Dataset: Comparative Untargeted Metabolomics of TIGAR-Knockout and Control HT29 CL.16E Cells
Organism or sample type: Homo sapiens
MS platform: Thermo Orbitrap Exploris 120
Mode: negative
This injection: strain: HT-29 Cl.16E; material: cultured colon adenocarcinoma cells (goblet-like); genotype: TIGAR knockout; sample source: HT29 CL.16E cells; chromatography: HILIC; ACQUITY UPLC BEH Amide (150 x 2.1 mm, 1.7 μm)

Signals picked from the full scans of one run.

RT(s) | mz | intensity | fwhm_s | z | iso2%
219 | 203.087 | 2.3e6 | 2 | - | -
219 | 167.013 | 1.9e6 | 2 | - | -
219 | 186.114 | 1.8e6 | 2 | - | -
219 | 103.040 | 1.7e6 | 2 | - | -
219 | 276.062 | 1.7e6 | 1 | - | -
219 | 72.993 | 1.6e6 | 4 | - | -
219 | 73.029 | 1.5e6 | 3 | - | -
219 | 312.030 | 1.2e6 | 1 | - | -
219 | 210.954 | 9.3e5 | 2 | - | -
219 | 152.002 | 7.8e5 | 2 | - | -
219 | 240.028 | 7.3e5 | 2 | - | -
219 | 420.038 | 7.3e5 | 2 | - | -
219 | 139.015 | 6.5e5 | 2 | - | -
219 | 351.101 | 6.4e5 | 2 | - | -
219 | 284.125 | 6.1e5 | 2 | - | -
219 | 302.136 | 6.1e5 | 2 | - | -
219 | 326.996 | 5.7e5 | 2 | - | -
219 | 110.036 | 5.3e5 | 2 | - | -
219 | 96.960 | 5.1e5 | 4 | - | -
219 | 523.287 | 4.8e5 | 3 | - | -
219 | 101.024 | 5.8e6 | 2 | - | -
219 | 427.069 | 5.4e6 | 2 | - | -
219 | 75.009 | 3.8e6 | 2 | - | -
219 | 119.035 | 1.9e6 | 2 | - | -
219 | 103.004 | 1.9e6 | 2 | - | -
219 | 112.986 | 1.5e6 | 17 | - | -
219 | 122.976 | 7.4e5 | 3 | - | -
219 | 426.037 | 7.3e5 | 1 | - | -
219 | 487.095 | 6.4e5 | 1 | - | -
219 | 244.040 | 5.7e5 | 2 | - | -
219 | 661.087 | 4.7e5 | 1 | - | -
219 | 459.059 | 4.5e6 | 2 | - | -
219 | 212.023 | 2.8e6 | 2 | - | -
219 | 685.200 | 2.3e6 | 3 | 1 | -
219 | 460.043 | 1.8e6 | 1 | - | -
219 | 300.040 | 1.8e6 | 2 | - | -
219 | 483.095 | 1.8e6 | 2 | - | -
219 | 142.051 | 8.3e5 | 5 | - | -
219 | 428.053 | 5.8e5 | 1 | - | -
219 | 162.958 | 4.9e6 | 1 | - | -
219 | 119.017 | 3.6e6 | 1 | - | -
219 | 96.970 | 3.1e6 | 2 | - | -
219 | 461.080 | 1.7e6 | 2 | 1 | -
219 | 198.992 | 1.5e6 | 2 | - | -
219 | 344.954 | 1.4e6 | 2 | - | -
219 | 440.053 | 8.8e5 | 2 | - | -
219 | 430.069 | 6.7e5 | 2 | - | -
219 | 397.065 | 6.4e5 | 1 | - | -
220 | 76.970 | 4.1e6 | 2 | - | -
220 | 252.921 | 4.0e6 | 1 | - | -
220 | 255.233 | 3.3e6 | 49 | - | -
220 | 306.999 | 2.8e6 | 1 | - | -
220 | 504.966 | 2.1e6 | 1 | - | -
220 | 174.978 | 1.8e6 | 2 | - | -
220 | 150.980 | 1.8e6 | 2 | - | -
220 | 230.973 | 1.4e6 | 2 | - | -
220 | 315.012 | 9.9e5 | 1 | - | -
220 | 381.070 | 8.5e5 | 2 | - | -
220 | 520.940 | 7.5e5 | 1 | - | -
220 | 324.157 | 6.0e5 | 5 | - | -
220 | 253.921 | 4.8e5 | 1 | - | -
220 | 308.056 | 5.6e6 | 4 | - | -
220 | 412.058 | 1.7e6 | 2 | - | -
220 | 307.024 | 1.3e6 | 2 | - | -
220 | 176.056 | 1.2e6 | 2 | - | -
220 | 283.264 | 1.1e6 | 7 | - | -
220 | 302.055 | 7.3e5 | 1 | - | -
220 | 680.951 | 7.0e5 | 1 | - | -
220 | 486.095 | 2.3e6 | 1 | - | -
220 | 114.936 | 7.9e5 | 5 | - | -
220 | 516.131 | 5.7e5 | 2 | - | -
220 | 325.035 | 5.1e5 | 2 | - | -
220 | 96.977 | 5.1e5 | 5 | - | -
221 | 332.092 | 5.6e6 | 5 | 1 | 5
221 | 119.017 | 3.9e6 | 6 | 1 | -
221 | 166.023 | 1.8e6 | 1 | - | -
221 | 112.015 | 7.7e5 | 2 | - | -
221 | 102.020 | 9.2e5 | 2 | - | -
221 | 145.026 | 1.6e6 | 2 | - | -
222 | 162.958 | 4.7e6 | 3 | - | -
222 | 76.970 | 4.7e6 | 5 | - | -
222 | 243.081 | 2.6e6 | 2 | - | -
222 | 283.069 | 6.1e5 | 2 | - | -
222 | 87.045 | 2.3e6 | 2 | - | -
222 | 135.945 | 1.9e6 | 11 | - | -
222 | 88.004 | 1.7e6 | 2 | - | -
222 | 101.036 | 9.2e5 | 4 | - | -
222 | 287.086 | 8.7e5 | 5 | - | -
222 | 279.062 | 7.0e5 | 2 | - | -
222 | 144.067 | 6.6e5 | 4 | - | -
222 | 72.009 | 5.3e6 | 1 | - | -
222 | 360.085 | 2.6e6 | 3 | 1 | 38
222 | 144.030 | 1.9e6 | 7 | - | -
222 | 258.110 | 1.9e6 | 2 | - | -
222 | 314.136 | 1.8e6 | 2 | - | -
222 | 272.035 | 1.8e6 | 2 | - | -
222 | 304.025 | 1.5e6 | 2 | - | -
222 | 313.141 | 1.3e6 | 3 | - | -
222 | 155.083 | 9.0e5 | 2 | - | -
222 | 137.941 | 8.0e5 | 10 | - | -
